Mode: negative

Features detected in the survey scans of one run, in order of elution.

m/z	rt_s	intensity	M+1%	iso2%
134.894	819	1.5e1	-	-
141.928	819	1.0e1	-	-
145.934	819	1.4e1	-	-
113.928	819	1.3e1	-	-
669.520	819	7.1e0	-	-
838.507	820	1.9e1	-	-
272.790	820	1.2e1	-	-
129.936	820	6.0e0	-	-
485.285	821	6.6e1	-	-
144.924	821	4.4e1	-	-
125.932	821	3.4e1	-	-
200.862	821	2.4e1	-	-
216.854	821	2.0e1	-	-
738.410	821	1.7e1	-	-
311.175	821	1.4e1	-	-
146.946	821	6.0e0	-	-
174.871	821	2.4e1	-	-
167.873	821	8.1e0	-	-
737.419	822	5.6e1	42	-
641.415	822	9.1e0	-	-
838.487	822	2.1e1	-	-
200.857	824	2.5e1	-	-
114.939	824	2.5e1	-	-
114.936	825	2.5e1	-	-
136.901	826	1.2e1	-	-
216.858	827	1.8e1	-	-
112.989	827	1.7e1	-	-
118.934	828	2.0e1	-	-
113.930	828	1.6e1	-	-
465.357	828	1.5e1	-	-
128.933	828	8.1e0	-	-
102.943	829	2.1e1	-	-
437.354	829	5.1e0	-	-
741.477	830	5.5e1	-	-
123.910	830	7.1e0	-	-
126.929	830	8.0e0	-	-
102.937	832	1.7e1	-	-
117.931	833	4.7e1	-	-
705.463	834	1.6e1	-	-
272.789	834	1.4e1	-	-
101.936	834	2.0e1	-	-
325.192	834	1.6e1	-	-
112.988	834	1.6e1	-	-
142.943	834	1.2e1	-	-
742.489	836	2.5e1	-	-
176.875	836	7.1e0	-	-
486.280	837	2.0e1	-	-
197.868	837	6.1e0	-	-
485.288	838	4.5e1	-	-
299.783	838	6.1e0	-	-
447.256	839	2.7e1	-	-
142.945	840	1.2e1	-	-
697.505	840	2.0e1	-	-
845.491	840	9.1e0	-	-
114.942	841	2.5e1	-	-
125.931	842	3.7e1	-	-
136.897	842	8.4e0	-	-
174.868	842	2.3e1	-	-
113.932	842	1.8e1	-	-
102.934	842	1.1e1	-	-
224.030	842	5.1e0	-	-
741.472	843	5.3e1	-	-
805.613	843	8.1e0	-	-
184.871	843	7.3e0	-	-
165.047	843	8.1e0	-	-
101.934	844	2.6e1	-	-
113.928	845	1.7e1	-	-
197.859	845	6.7e0	-	-
925.233	846	7.1e0	-	-
572.445	846	6.1e0	-	-
118.930	847	1.3e1	-	-
276.789	847	6.1e0	-	-
216.861	848	1.8e1	-	-
290.798	848	9.0e0	-	-
216.857	849	2.2e1	-	-
114.939	849	3.0e1	-	-
447.258	849	2.5e1	-	-
112.989	850	1.8e1	-	-
451.344	850	1.8e1	-	-
742.486	851	3.0e1	-	-
174.869	851	2.4e1	-	-
839.560	851	7.1e0	-	-
118.927	851	1.4e1	-	-
686.496	851	9.0e0	-	-
448.266	852	1.4e1	-	-
429.804	852	8.1e0	-	-
1119.865	852	7.1e0	-	-
486.282	853	1.2e1	-	-
714.162	853	9.1e0	-	-
200.867	853	3.0e1	-	-
189.856	854	1.8e1	-	-
685.494	854	1.7e1	-	-
154.949	855	6.7e0	-	-
176.866	856	1.2e1	-	-
926.257	856	1.0e1	-	-
734.473	856	1.0e1	-	-
778.480	856	8.5e0	-	-
145.927	857	1.0e1	-	-
101.932	857	2.5e1	-	-
126.933	857	6.8e0	-	-
134.896	858	2.2e1	-	-
777.483	858	1.9e1	-	-
695.430	858	1.7e1	-	-
123.906	858	1.2e1	-	-
742.485	858	2.9e1	-	-
705.456	858	2.2e1	-	-
741.472	859	5.2e1	-	-
697.485	860	2.4e1	-	-
129.932	860	1.5e1	-	-
485.290	860	3.7e1	-	-
198.869	860	6.1e0	-	-
293.187	861	8.1e0	-	-
112.986	861	1.9e1	-	-
114.937	862	2.2e1	-	-
695.422	862	1.9e1	53	-
118.931	862	1.7e1	-	-
763.530	862	6.1e0	-	-
114.942	863	2.4e1	-	-
837.481	863	3.8e1	-	-
128.931	863	6.1e0	-	-
184.867	864	1.0e1	-	-
486.298	864	1.1e1	-	-
837.503	866	4.2e1	59	-
134.902	867	2.8e1	-	-
137.014	867	2.0e1	-	-
447.257	867	3.0e1	-	-
129.933	867	8.1e0	-	-
101.935	868	2.5e1	-	-
705.446	868	2.1e1	-	-
637.163	868	9.1e0	-	-
821.487	868	1.8e1	-	-
741.480	869	5.9e1	-	-
274.801	869	1.7e1	-	-
145.929	869	1.2e1	-	-
102.943	869	2.3e1	-	-
118.927	869	1.6e1	-	-
272.793	870	2.3e1	-	-
136.895	870	1.8e1	-	-
777.492	870	1.5e1	-	-
685.502	870	1.6e1	-	-
486.283	870	1.1e1	-	-
325.190	871	2.9e1	-	-
465.345	871	2.1e1	-	-
118.933	871	1.8e1	-	-
778.456	871	8.0e0	-	-
274.793	872	1.4e1	-	-
137.011	872	2.0e1	-	-
485.284	873	3.0e1	-	-
683.543	873	1.2e1	-	-
126.934	873	7.1e0	-	-
102.938	873	1.9e1	-	-
142.946	874	1.2e1	-	-
290.797	874	1.1e1	-	-
189.859	875	1.0e1	-	-
199.855	875	4.8e1	-	-
655.434	876	3.7e1	-	-
705.461	876	2.3e1	-	-
176.866	876	1.3e1	-	-
184.863	876	1.1e1	-	-
742.494	877	3.5e1	-	-
123.905	877	9.1e0	-	-
837.490	877	3.8e1	-	-
141.926	877	1.0e1	-	-
655.425	878	4.1e1	-	-
216.859	878	2.9e1	-	-
451.338	878	2.6e1	-	-
447.257	878	2.2e1	-	-
340.249	878	1.8e1	-	-
174.871	879	2.9e1	-	-
112.988	879	2.5e1	-	-
967.846	879	7.1e0	-	-
685.502	879	2.3e1	-	-
697.502	879	2.3e1	-	-
118.928	879	2.1e1	-	-
136.900	879	1.4e1	-	-
102.937	880	2.2e1	-	-
201.857	880	1.6e1	-	-
146.930	880	1.2e1	-	-
821.469	881	5.2e1	-	-
965.813	881	1.3e1	-	-
706.462	881	8.1e0	-	-
681.310	881	3.2e1	-	-
141.928	882	1.0e1	-	-
325.194	883	2.6e1	-	-
529.730	883	1.1e1	-	-
1133.913	883	9.4e0	-	-
473.422	883	5.1e0	-	-
184.862	884	1.6e1	-	-
683.514	885	2.3e1	-	-
1012.557	885	1.6e1	-	-
176.865	885	1.6e1	-	-
1134.831	885	1.1e1	-	-
742.480	885	3.5e1	-	-
713.184	885	2.1e1	-	-
1011.572	885	2.0e1	-	-
777.530	885	1.4e1	-	-
169.879	885	9.2e0	-	-
465.341	886	2.7e1	-	-
272.796	886	1.3e1	-	-
134.899	886	2.8e1	-	-
